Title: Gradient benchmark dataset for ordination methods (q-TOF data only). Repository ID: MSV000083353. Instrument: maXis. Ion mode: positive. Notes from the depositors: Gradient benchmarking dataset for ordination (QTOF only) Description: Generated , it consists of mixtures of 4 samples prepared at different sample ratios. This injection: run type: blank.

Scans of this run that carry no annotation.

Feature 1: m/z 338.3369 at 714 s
(338.3417; 64)
(321.3130; 46)
(303.3065; 41)
(296.3307; 47)
(167.1436; 32)
(163.1470; 37)
(149.1316; 94)
(142.1225; 41)
(139.1120; 40)
(135.1151; 95)
(128.1064; 34)
(125.0944; 54)
(121.1001; 80)
(114.0900; 80)
(111.0802; 64)
(109.0992; 64)
(107.0847; 100)
(100.0738; 91)
(97.1001; 88)
(97.0639; 55)
(95.0841; 93)
(93.0688; 60)

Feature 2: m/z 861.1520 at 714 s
(859.1625; 100)
(715.9263; 4)
(360.3233; 4)
(343.1905; 4)
(283.0248; 10)
(206.1415; 4)

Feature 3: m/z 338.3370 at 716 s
(321.3125; 33)
(296.3320; 36)
(177.1628; 24)
(163.1466; 31)
(149.1314; 75)
(142.1217; 30)
(139.1117; 35)
(135.1157; 100)
(128.1057; 41)
(125.0953; 47)
(123.1153; 26)
(121.0997; 84)
(114.0900; 83)
(111.1159; 49)
(111.0794; 73)
(109.1000; 53)
(107.0847; 88)
(100.0752; 74)
(97.0998; 76)
(97.0638; 81)
(95.0848; 88)
(93.0686; 53)

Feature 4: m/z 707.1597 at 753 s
(707.1688; 100)
(607.3900; 5)
(597.4836; 10)
(596.4510; 3)
(595.4778; 7)
(575.5008; 8)
(551.3254; 4)
(495.2604; 7)
(451.2185; 3)
(359.0241; 5)
(358.0659; 4)
(357.0672; 10)
(356.0740; 7)
(355.0720; 8)
(301.0602; 7)
(300.0672; 3)
(287.0077; 3)
(225.0418; 3)
(223.0644; 4)
(169.0256; 4)
(149.1321; 3)
(134.9799; 10)

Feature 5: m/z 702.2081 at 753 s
(575.5038; 10)
(445.1204; 8)
(429.0875; 17)
(371.1014; 15)
(361.0265; 7)
(360.0282; 19)
(359.0280; 50)
(357.0656; 12)
(356.0687; 26)
(355.0686; 100)
(341.0135; 17)
(300.0594; 10)
(299.0618; 40)
(297.0840; 10)
(286.0102; 14)
(285.0100; 40)
(281.0494; 11)
(225.0398; 21)
(224.0639; 11)
(223.0643; 38)
(167.0529; 14)
(149.0459; 7)

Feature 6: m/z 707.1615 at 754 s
(707.1684; 100)
(431.0875; 1)
(373.0986; 1)
(371.0979; 1)
(362.0261; 1)
(361.0248; 3)
(360.0285; 2)
(359.0288; 2)
(358.0675; 2)
(357.0688; 8)
(356.0693; 5)
(355.0709; 5)
(343.0168; 1)
(301.0598; 3)
(300.0631; 2)
(299.0609; 4)
(287.0077; 2)
(286.0092; 1)
(285.0097; 2)
(225.0628; 2)
(223.0616; 3)
(167.0533; 1)

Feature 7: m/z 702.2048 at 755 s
(430.0896; 9)
(429.0884; 18)
(371.1014; 17)
(361.0270; 8)
(360.0291; 13)
(359.0285; 54)
(357.0659; 16)
(356.0707; 32)
(355.0694; 100)
(341.0168; 12)
(301.0604; 9)
(300.0630; 14)
(299.0618; 56)
(286.0101; 9)
(285.0096; 36)
(281.0505; 12)
(266.9986; 8)
(225.0425; 29)
(224.0651; 11)
(223.0638; 48)
(167.0543; 10)
(149.0441; 8)

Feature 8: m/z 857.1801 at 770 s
(857.1846; 100)
(798.5036; 7)
(575.5065; 7)
(575.4373; 5)
(403.1980; 5)
(362.0273; 5)
(357.0601; 7)
(355.0662; 11)
(302.0558; 5)
(283.0198; 94)
(263.2290; 9)
(223.0582; 5)

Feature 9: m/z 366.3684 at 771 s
(366.3724; 24)
(285.3003; 27)
(284.2950; 100)
(228.2289; 5)
(218.8728; 4)
(208.1015; 4)
(200.2012; 11)

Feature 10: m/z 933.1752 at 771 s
(933.1864; 100)
(358.0551; 6)
(305.9728; 6)
(284.8120; 7)
(223.0659; 5)

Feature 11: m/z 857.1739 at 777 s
(601.2710; 9)
(575.5038; 16)
(429.0822; 15)
(360.0334; 13)
(356.0735; 12)
(299.0562; 9)
(284.0268; 15)
(283.0198; 100)
(239.2452; 9)
(163.0761; 9)

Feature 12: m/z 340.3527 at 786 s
(340.3567; 100)
(338.3452; 8)
(256.2704; 7)
(209.1921; 7)
(177.1628; 9)
(149.1332; 12)
(136.1235; 7)
(135.1188; 10)
(130.1196; 8)
(125.0945; 12)
(121.0996; 8)
(111.0784; 8)
(109.0980; 5)
(107.0823; 6)
(100.0743; 7)
(98.0681; 6)
(97.0973; 9)
(95.0837; 8)
(88.0725; 6)

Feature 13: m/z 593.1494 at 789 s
(418.9906; 12)
(400.9870; 5)
(356.0750; 10)
(355.0689; 28)
(327.3394; 16)
(312.3291; 7)
(311.3146; 10)
(310.3101; 100)
(309.3255; 12)
(300.0578; 7)
(299.0605; 22)
(286.0070; 7)
(285.0107; 25)
(268.0025; 5)
(266.9983; 9)
(239.0936; 13)
(225.0423; 7)
(221.0850; 4)
(167.0520; 12)
(123.0430; 5)

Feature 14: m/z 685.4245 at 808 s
(576.5032; 37)
(575.4999; 100)
(574.4995; 26)
(573.4951; 65)
(284.8195; 22)
(263.2363; 21)
(239.2367; 23)
(188.9131; 17)
(169.0259; 51)
(145.0738; 17)

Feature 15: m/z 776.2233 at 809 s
(445.1203; 14)
(430.0956; 12)
(429.0864; 15)
(373.0968; 10)
(372.0981; 10)
(371.0984; 21)
(360.0209; 11)
(359.0289; 47)
(357.0654; 22)
(356.0698; 41)
(355.0671; 100)
(342.2828; 14)
(341.0188; 11)
(301.0592; 14)
(300.0613; 17)
(299.0628; 46)
(298.0768; 10)
(285.0145; 16)
(281.0494; 12)
(225.0432; 26)
(223.0639; 53)
(167.0536; 19)

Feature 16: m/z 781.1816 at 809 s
(781.1882; 100)
(429.0951; 3)
(373.1008; 7)
(372.1132; 3)
(371.1029; 5)
(361.0253; 8)
(360.0292; 5)
(359.0269; 5)
(358.0648; 7)
(357.0668; 22)
(356.0698; 12)
(355.0707; 14)
(301.0575; 8)
(300.0636; 9)
(299.0623; 11)
(288.0020; 4)
(285.0083; 6)
(226.0458; 3)
(225.0574; 4)
(224.0653; 5)
(223.0621; 8)
(184.0731; 9)

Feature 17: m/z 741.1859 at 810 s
(429.0912; 9)
(416.0397; 12)
(415.0374; 26)
(361.0275; 12)
(360.0298; 19)
(359.0287; 55)
(356.0710; 8)
(355.0695; 19)
(344.9754; 15)
(341.0186; 14)
(301.0604; 11)
(300.0597; 23)
(299.0616; 100)
(285.0106; 22)
(282.0520; 9)
(281.0506; 26)
(239.0952; 28)
(225.0444; 32)
(221.0846; 9)
(167.0558; 35)
(149.0443; 18)
(147.0637; 10)

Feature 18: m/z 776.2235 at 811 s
(430.0887; 7)
(429.0898; 18)
(372.1027; 11)
(371.1000; 27)
(361.0262; 7)
(360.0280; 12)
(359.0289; 42)
(357.0671; 18)
(356.0707; 34)
(355.0702; 100)
(341.0187; 11)
(300.0622; 13)
(299.0615; 54)
(297.0827; 9)
(285.0098; 29)
(281.0521; 11)
(266.9994; 8)
(225.0426; 14)
(224.0632; 9)
(223.0639; 37)
(167.0547; 9)
(149.0426; 7)

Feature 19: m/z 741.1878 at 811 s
(429.0878; 8)
(416.0363; 10)
(415.0362; 21)
(361.0257; 8)
(360.0294; 16)
(359.0288; 51)
(355.0720; 18)
(344.9762; 19)
(341.0173; 12)
(301.0591; 13)
(300.0623; 24)
(299.0617; 100)
(285.0095; 13)
(282.0519; 6)
(281.0513; 27)
(240.0956; 7)
(239.0948; 33)
(225.0425; 25)
(221.0857; 13)
(167.0554; 36)
(149.0436; 21)
(147.0644; 12)

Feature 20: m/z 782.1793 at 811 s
(782.1885; 100)
(431.0835; 3)
(373.1011; 3)
(362.0284; 3)
(361.0271; 5)
(360.0276; 3)
(359.0669; 4)
(359.0333; 4)
(358.0687; 8)
(357.0682; 13)
(356.0715; 8)
(355.0682; 6)
(301.0600; 6)
(300.0639; 4)
(299.0620; 5)
(287.0081; 3)
(286.0070; 3)
(285.0108; 4)
(225.0566; 3)
(223.0627; 4)
(184.0737; 4)
(167.0542; 2)

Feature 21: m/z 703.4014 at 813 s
(703.4100; 69)
(689.4010; 8)
(685.4053; 8)
(673.3947; 8)
(672.3847; 39)
(672.3219; 4)
(671.3817; 100)
(647.3458; 6)
(646.3718; 9)
(645.3714; 24)
(631.3179; 6)
(629.3376; 5)
(589.3079; 5)
(576.5029; 6)
(575.5104; 4)
(498.2813; 8)
(497.2745; 10)
(483.2237; 8)
(441.2153; 5)
(228.1465; 7)

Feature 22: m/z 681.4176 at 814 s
(681.4208; 9)
(647.4247; 21)
(626.3704; 20)
(625.3655; 36)
(593.3474; 14)
(592.3585; 8)
(591.3669; 18)
(570.3012; 40)
(569.3023; 87)
(551.3275; 15)
(538.2775; 11)
(537.2752; 55)
(536.3030; 8)
(535.2944; 23)
(514.2440; 36)
(513.2371; 100)
(495.2626; 24)
(482.2157; 15)
(481.2147; 54)
(479.2343; 12)
(457.1719; 15)
(439.2064; 9)

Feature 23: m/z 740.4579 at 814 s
(681.4300; 46)
(647.4202; 25)
(626.3705; 32)
(625.3651; 55)
(570.3051; 23)
(569.2998; 80)
(537.2738; 23)
(513.2386; 50)
(415.0384; 26)
(360.0302; 16)
(359.0281; 54)
(355.0687; 16)
(344.9803; 22)
(341.0119; 18)
(300.0611; 20)
(299.0627; 100)
(285.0137; 18)
(281.0521; 20)
(239.0960; 39)
(225.0419; 22)
(167.0543; 36)
(149.0446; 26)

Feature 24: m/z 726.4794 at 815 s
(687.4515; 15)
(686.4371; 33)
(685.4366; 100)
(682.4244; 7)
(681.4152; 10)
(626.3842; 7)
(625.3635; 18)
(608.3926; 16)
(607.3940; 11)
(599.5080; 9)
(569.3067; 21)
(553.3321; 7)
(552.3310; 15)
(551.3235; 12)
(537.3168; 6)
(537.2717; 6)
(536.3027; 7)
(513.2325; 11)
(496.2712; 21)
(495.2577; 6)
(195.0993; 7)
(148.9962; 7)

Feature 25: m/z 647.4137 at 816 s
(647.4213; 100)
(592.3719; 5)
(591.3501; 9)
(536.3069; 7)
(536.2533; 3)
(535.2963; 12)
(481.2253; 3)
(480.2334; 3)
(479.2344; 12)
(423.1728; 10)
(379.2924; 4)
(367.1039; 4)
(347.1429; 3)

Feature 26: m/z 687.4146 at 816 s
(687.4133; 100)
(685.5652; 4)
(685.4340; 76)
(576.5060; 11)
(575.4992; 24)
(574.4841; 4)
(573.4839; 6)
(337.2679; 5)
(313.2683; 4)
(299.0643; 4)
(239.2303; 6)
(197.0785; 4)
(190.9041; 5)
(112.9979; 5)
(109.0961; 4)

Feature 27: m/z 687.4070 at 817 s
(687.4164; 100)
(685.4332; 50)
(576.4989; 5)
(575.5031; 10)
(573.4816; 3)
(313.2663; 3)
(261.2236; 2)
(239.2383; 2)
(190.8975; 2)
(169.0237; 3)
(137.1321; 3)
(96.0894; 2)

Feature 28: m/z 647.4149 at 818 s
(647.4209; 100)
(593.3561; 1)
(592.3560; 5)
(591.3607; 14)
(591.2802; 1)
(537.2904; 2)
(536.2979; 6)
(535.2980; 12)
(480.2362; 7)
(479.2311; 18)
(424.1790; 3)
(423.1697; 14)
(379.3022; 1)
(368.1129; 2)
(367.1006; 2)
(345.1612; 2)
(279.1937; 1)
(249.1482; 1)
(169.0820; 1)
(147.1149; 1)
(145.1012; 1)
(137.0606; 1)

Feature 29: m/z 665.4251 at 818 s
(663.5070; 10)
(663.4454; 9)
(648.4329; 8)
(647.4175; 13)
(609.3698; 5)
(608.3776; 7)
(607.3875; 20)
(592.3620; 7)
(591.3589; 17)
(553.3273; 6)
(552.3341; 15)
(551.3281; 55)
(536.2988; 6)
(535.3019; 15)
(498.2545; 7)
(497.2444; 13)
(496.2672; 34)
(495.2650; 100)
(440.2076; 8)
(439.2027; 36)
(383.1432; 15)
(284.8152; 7)

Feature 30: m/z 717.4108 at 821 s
(717.4209; 19)
(715.4297; 6)
(704.4116; 12)
(703.4023; 47)
(702.4031; 70)
(702.3183; 6)
(688.4066; 6)
(687.4044; 10)
(671.4166; 16)
(670.4069; 47)
(669.4073; 100)
(660.3456; 6)
(535.2875; 8)
(514.2434; 6)
(498.2782; 11)
(497.2812; 24)
(481.2474; 11)
(402.2878; 15)
(387.2765; 8)
(283.1063; 5)
(206.1306; 6)
(137.0576; 6)

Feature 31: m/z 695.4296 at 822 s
(649.4225; 8)
(648.4222; 28)
(647.4195; 77)
(621.3759; 7)
(593.3623; 7)
(592.3615; 34)
(591.3630; 70)
(583.3217; 8)
(565.3039; 8)
(537.3032; 8)
(536.3066; 39)
(535.2972; 100)
(510.2655; 7)
(509.2470; 22)
(495.2603; 11)
(480.2356; 16)
(479.2379; 50)
(453.1755; 11)
(423.1758; 20)
(403.2083; 6)
(361.1574; 7)
(347.1368; 7)

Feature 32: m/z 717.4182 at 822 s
(717.4271; 12)
(704.4051; 12)
(703.4067; 51)
(702.4022; 99)
(688.4204; 9)
(687.4204; 10)
(671.4106; 15)
(670.4069; 61)
(669.4040; 100)
(660.3440; 4)
(655.3908; 7)
(613.3329; 6)
(514.2462; 7)
(498.2789; 10)
(497.2821; 29)
(481.2486; 7)
(425.1850; 5)
(416.3011; 9)
(403.2909; 6)
(402.2874; 22)
(228.1503; 6)
(214.1305; 7)

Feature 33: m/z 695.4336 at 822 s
(649.4251; 4)
(648.4225; 25)
(647.4250; 60)
(593.3621; 6)
(592.3647; 28)
(591.3588; 71)
(583.3066; 5)
(565.3227; 5)
(537.3013; 8)
(536.2980; 30)
(535.2956; 100)
(527.2546; 5)
(509.2426; 18)
(480.2391; 19)
(479.2352; 53)
(453.1819; 9)
(424.1739; 7)
(423.1698; 15)
(404.2104; 4)
(403.2045; 7)
(347.1411; 7)
(190.9016; 10)

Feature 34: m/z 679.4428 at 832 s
(679.4467; 9)
(663.4374; 9)
(662.4420; 20)
(661.4372; 44)
(625.3608; 7)
(607.3882; 11)
(606.3781; 37)
(605.3766; 87)
(551.3314; 20)
(550.3232; 32)
(549.3085; 100)
(496.2744; 9)
(495.2664; 27)
(494.2568; 15)
(494.2096; 5)
(493.2477; 56)
(440.2066; 4)
(439.2053; 19)
(438.1873; 5)
(437.1962; 12)
(381.1197; 4)
(123.0411; 6)

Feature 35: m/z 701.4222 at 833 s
(701.4307; 100)
(699.5499; 1)
(699.4231; 1)
(672.3932; 1)
(671.3937; 1)
(629.5160; 1)
(607.3844; 1)
(587.5037; 1)
(575.4982; 2)
(573.4917; 1)
(569.2567; 1)
(483.1841; 1)
(341.1569; 1)
(313.2697; 1)

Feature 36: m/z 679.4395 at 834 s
(679.4417; 6)
(662.4368; 18)
(661.4361; 43)
(623.3907; 7)
(607.3930; 10)
(606.3776; 32)
(605.3747; 81)
(567.3234; 17)
(552.3281; 6)
(551.3217; 21)
(550.3185; 31)
(549.3126; 100)
(512.2688; 12)
(511.2587; 25)
(496.2660; 9)
(495.2650; 30)
(494.2502; 18)
(493.2500; 61)
(455.1962; 7)
(439.2033; 19)
(437.1863; 20)
(383.1430; 7)

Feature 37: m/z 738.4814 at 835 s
(701.4194; 7)
(681.4520; 10)
(680.4434; 20)
(679.4458; 49)
(647.4257; 6)
(624.3882; 23)
(623.3869; 76)
(605.3752; 7)
(569.3301; 11)
(568.3307; 34)
(567.3248; 100)
(551.3235; 16)
(549.3094; 9)
(513.2682; 8)
(512.2694; 27)
(511.2610; 75)
(497.2748; 7)
(495.2711; 28)
(455.1991; 14)
(440.2078; 8)
(439.2020; 18)
(134.9800; 7)

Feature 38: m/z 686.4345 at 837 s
(686.4362; 100)
(666.4938; 6)
(576.5176; 10)
(576.4629; 8)
(575.5054; 38)
(573.4858; 25)
(495.2633; 6)
(355.0687; 7)
(353.1656; 8)
(313.2729; 7)
(263.2389; 10)
(239.2352; 8)
(223.0672; 9)
(190.9000; 6)
(189.0491; 6)
(188.9071; 6)
(175.1089; 6)
(169.0327; 10)
(161.1298; 6)
(137.0957; 6)
(95.0850; 11)
(95.0515; 7)

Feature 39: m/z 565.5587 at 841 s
(563.3176; 5)
(327.3459; 10)
(312.3167; 4)
(311.3141; 13)
(310.3112; 63)
(309.3236; 12)
(299.3000; 20)
(283.2831; 20)
(282.2791; 100)
(281.2921; 11)
(237.1064; 6)
(209.0776; 4)

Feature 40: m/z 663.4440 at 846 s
(663.4509; 17)
(608.3961; 10)
(607.3896; 21)
(553.3416; 10)
(552.3286; 26)
(552.2878; 6)
(551.3303; 56)
(497.2659; 11)
(496.2670; 30)
(496.2163; 5)
(495.2650; 100)
(440.2070; 6)
(439.2047; 37)
(383.1404; 10)
(209.0763; 4)

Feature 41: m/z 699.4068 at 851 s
(592.3716; 68)
(591.4902; 54)
(573.4854; 81)
(343.1737; 100)
(279.1344; 61)
(225.1102; 60)
(135.1157; 58)
(133.9679; 56)
(119.0837; 54)

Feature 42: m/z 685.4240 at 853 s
(576.4890; 21)
(575.5035; 100)
(573.4880; 27)
(571.5020; 17)
(497.2772; 18)
(367.1425; 16)
(313.2737; 18)
(311.1456; 22)
(263.2310; 24)
(251.1247; 18)
(218.9320; 16)
(209.0766; 20)
(193.0772; 16)
(175.1136; 16)
(169.0243; 18)
(139.1117; 18)
(135.1129; 23)
(135.0767; 17)
(113.0027; 24)

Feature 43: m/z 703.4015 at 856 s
(703.4099; 31)
(701.4255; 73)
(700.4128; 10)
(686.4169; 12)
(685.3966; 19)
(673.3982; 12)
(672.3901; 59)
(672.3239; 7)
(671.3835; 100)
(669.3525; 7)
(655.3773; 7)
(646.3695; 8)
(645.3728; 19)
(631.3204; 13)
(593.4557; 8)
(575.5051; 18)
(484.2393; 10)
(483.2355; 13)
(465.2157; 8)
(439.1983; 6)
(293.0992; 7)
(251.1236; 8)

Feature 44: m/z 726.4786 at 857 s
(687.4324; 11)
(686.4413; 22)
(685.4339; 55)
(685.3732; 8)
(683.4099; 5)
(664.4689; 6)
(649.4218; 7)
(648.4231; 39)
(647.4211; 100)
(647.3434; 6)
(608.3952; 9)
(607.3537; 4)
(599.4891; 4)
(592.3701; 15)
(591.3670; 44)
(553.3228; 5)
(549.3102; 6)
(535.2959; 19)
(496.2685; 9)
(495.2654; 8)
(479.2312; 6)
(109.0991; 6)

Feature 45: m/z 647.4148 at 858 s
(647.4212; 69)
(593.3691; 8)
(592.3616; 35)
(591.3572; 75)
(537.3039; 6)
(536.3008; 32)
(535.2955; 100)
(480.2378; 15)
(479.2332; 49)
(424.1725; 5)
(423.1718; 15)
(403.2054; 4)

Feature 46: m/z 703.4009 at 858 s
(703.4086; 24)
(701.4320; 16)
(686.3975; 5)
(685.4005; 7)
(673.3876; 14)
(672.3836; 36)
(671.3835; 100)
(646.3729; 10)
(645.3671; 14)
(631.3105; 5)
(549.3082; 6)
(497.2814; 5)
(493.2498; 5)
(483.2281; 15)
(293.0947; 5)

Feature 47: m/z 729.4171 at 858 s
(729.4252; 100)
(687.4470; 5)
(686.4390; 15)
(686.3608; 3)
(685.4362; 19)
(685.3095; 2)
(684.4226; 8)
(683.4121; 10)
(663.4138; 3)
(650.4362; 2)
(648.4213; 18)
(647.4197; 32)
(592.3701; 7)
(591.3671; 11)
(551.2823; 2)
(536.3110; 4)
(535.2883; 8)
(480.2430; 3)
(195.1376; 5)
(121.0126; 2)

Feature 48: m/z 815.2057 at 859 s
(418.9979; 13)
(415.0349; 15)
(360.0286; 17)
(359.0304; 27)
(357.0734; 19)
(356.0695; 35)
(355.0710; 100)
(344.9753; 16)
(301.0558; 15)
(300.0626; 18)
(299.0620; 84)
(286.0099; 15)
(285.0091; 36)
(281.0543; 13)
(267.0001; 9)
(240.0917; 13)
(239.0954; 68)
(225.0438; 25)
(221.0850; 10)
(167.0543; 34)
(149.0448; 20)
(147.0668; 8)

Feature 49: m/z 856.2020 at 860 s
(856.2061; 48)
(431.0871; 28)
(373.1043; 32)
(372.1047; 24)
(362.0289; 16)
(361.0261; 54)
(360.0262; 44)
(359.0620; 35)
(359.0301; 26)
(358.0710; 56)
(357.0674; 100)
(356.0724; 82)
(355.0687; 77)
(302.0614; 17)
(301.0602; 44)
(300.0635; 29)
(299.0597; 47)
(287.0068; 32)
(286.0126; 17)
(285.0089; 26)
(225.0462; 17)
(223.0624; 48)

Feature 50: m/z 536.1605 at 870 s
(453.7791; 8)
(416.0293; 8)
(415.0331; 11)
(379.7840; 7)
(359.0285; 16)
(346.9711; 10)
(345.9826; 10)
(344.9733; 22)
(336.7973; 7)
(301.0635; 25)
(300.0580; 23)
(299.0594; 100)
(282.2756; 47)
(282.0577; 9)
(281.0501; 40)
(239.0857; 10)
(225.0422; 25)
(223.0629; 14)
(168.0546; 7)
(167.0555; 39)
(149.0443; 13)
(147.0664; 12)

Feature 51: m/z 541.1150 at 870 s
(541.1218; 100)
(539.4522; 3)
(311.2943; 13)
(311.2612; 4)
(302.0508; 6)
(301.0595; 8)
(300.0581; 4)
(299.0645; 4)
(295.1509; 3)
(284.2972; 5)
(283.2666; 14)
(282.2792; 8)
(282.0512; 3)
(274.2735; 7)
(256.2648; 20)
(239.0925; 3)
(223.0607; 3)
(167.0565; 4)
(163.0787; 4)

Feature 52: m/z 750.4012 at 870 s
(713.3933; 4)
(712.3947; 14)
(711.3784; 48)
(710.3874; 43)
(709.3810; 100)
(653.3256; 5)

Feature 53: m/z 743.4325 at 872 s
(743.4404; 100)
(741.4581; 33)
(702.3979; 24)
(684.4526; 7)
(647.4292; 8)
(619.4665; 6)
(574.4946; 8)
(467.2516; 6)
(295.1499; 12)
(267.1196; 6)
(252.1132; 5)
(251.1306; 5)
(197.0763; 8)
(184.0692; 5)
(167.0436; 7)
(124.0380; 6)

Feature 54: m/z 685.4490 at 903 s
(683.5893; 65)
(323.1489; 100)
(237.1009; 76)

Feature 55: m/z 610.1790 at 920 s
(608.5306; 7)
(419.9953; 12)
(419.0010; 13)
(415.0361; 12)
(400.9862; 9)
(358.0697; 11)
(357.0677; 18)
(356.0685; 27)
(355.0701; 100)
(344.9795; 8)
(303.0153; 7)
(300.0631; 14)
(299.0605; 43)
(285.0091; 60)
(281.0498; 18)
(267.0008; 12)
(240.0980; 17)
(239.0921; 45)
(222.0872; 10)
(221.0853; 18)
(167.0520; 18)
(149.0448; 18)

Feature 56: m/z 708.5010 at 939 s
(664.4614; 18)
(663.4561; 43)
(608.3936; 33)
(607.3904; 64)
(553.3361; 8)
(552.3284; 34)
(551.3283; 100)
(551.2654; 5)
(496.2671; 34)
(495.2647; 91)
(495.1943; 5)
(439.2055; 21)
(383.1406; 5)

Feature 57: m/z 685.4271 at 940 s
(685.4341; 100)
(685.2624; 1)

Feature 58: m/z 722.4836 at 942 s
(685.4324; 100)
(664.4594; 4)
(663.4536; 10)
(608.3912; 8)
(607.3901; 23)
(552.3342; 12)
(551.3260; 36)
(496.2691; 12)
(495.2684; 30)
(439.2030; 5)

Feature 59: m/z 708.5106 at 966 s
(664.4515; 14)
(663.4522; 35)
(609.3989; 6)
(608.3916; 27)
(607.3895; 73)
(597.4917; 4)
(552.3313; 33)
(551.3286; 100)
(497.2661; 6)
(496.2688; 20)
(495.2617; 87)
(495.1783; 5)
(440.2133; 5)
(439.1988; 23)
(134.9801; 5)

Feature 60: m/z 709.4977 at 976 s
(665.4345; 5)
(664.4508; 17)
(663.4507; 39)
(609.4005; 5)
(608.3928; 26)
(607.3884; 57)
(597.4796; 7)
(575.5100; 9)
(553.3282; 11)
(552.3309; 39)
(551.3285; 83)
(551.2636; 5)
(551.2348; 4)
(497.2622; 4)
(496.2676; 34)
(495.2661; 100)
(440.2096; 13)
(439.2013; 18)
(383.1395; 5)
(134.9816; 9)

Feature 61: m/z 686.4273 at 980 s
(360.0239; 59)
(355.0710; 69)
(285.0131; 100)
(240.1015; 90)
(239.0936; 57)
(223.0981; 64)
(209.0763; 71)
(181.0708; 56)
(167.0718; 73)
(123.0403; 77)

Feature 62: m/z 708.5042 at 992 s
(665.4498; 5)
(664.4606; 27)
(663.4513; 66)
(610.4026; 9)
(609.4225; 8)
(609.3898; 6)
(608.3975; 41)
(607.3832; 68)
(597.4814; 9)
(575.5015; 5)
(553.3326; 5)
(552.3309; 33)
(551.3267; 100)
(551.2742; 10)
(497.2738; 12)
(496.2646; 20)
(495.2623; 71)
(439.1989; 18)
(283.1136; 6)
(177.0876; 6)
(156.9818; 5)
(134.9775; 18)

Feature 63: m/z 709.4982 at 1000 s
(664.4482; 17)
(663.4480; 25)
(663.3776; 5)
(609.4045; 5)
(608.3979; 24)
(607.3895; 52)
(597.4757; 5)
(595.4625; 4)
(575.5035; 4)
(553.3373; 5)
(552.3339; 30)
(551.3308; 100)
(551.2279; 5)
(551.1790; 7)
(497.2609; 4)
(496.2700; 33)
(495.2663; 81)
(441.2045; 4)
(439.2021; 28)
(138.0563; 4)
(134.9811; 8)

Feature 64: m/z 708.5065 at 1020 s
(665.4528; 5)
(664.4462; 23)
(663.4527; 28)
(608.3937; 29)
(607.3946; 84)
(598.4882; 5)
(597.4909; 9)
(575.4987; 10)
(553.3475; 6)
(552.3269; 36)
(551.3275; 82)
(551.2500; 5)
(497.2783; 10)
(496.2719; 24)
(496.2417; 7)
(495.2650; 100)
(495.1728; 7)
(439.1963; 20)
(337.2775; 5)
(273.1095; 6)
(211.0976; 6)
(134.9798; 5)
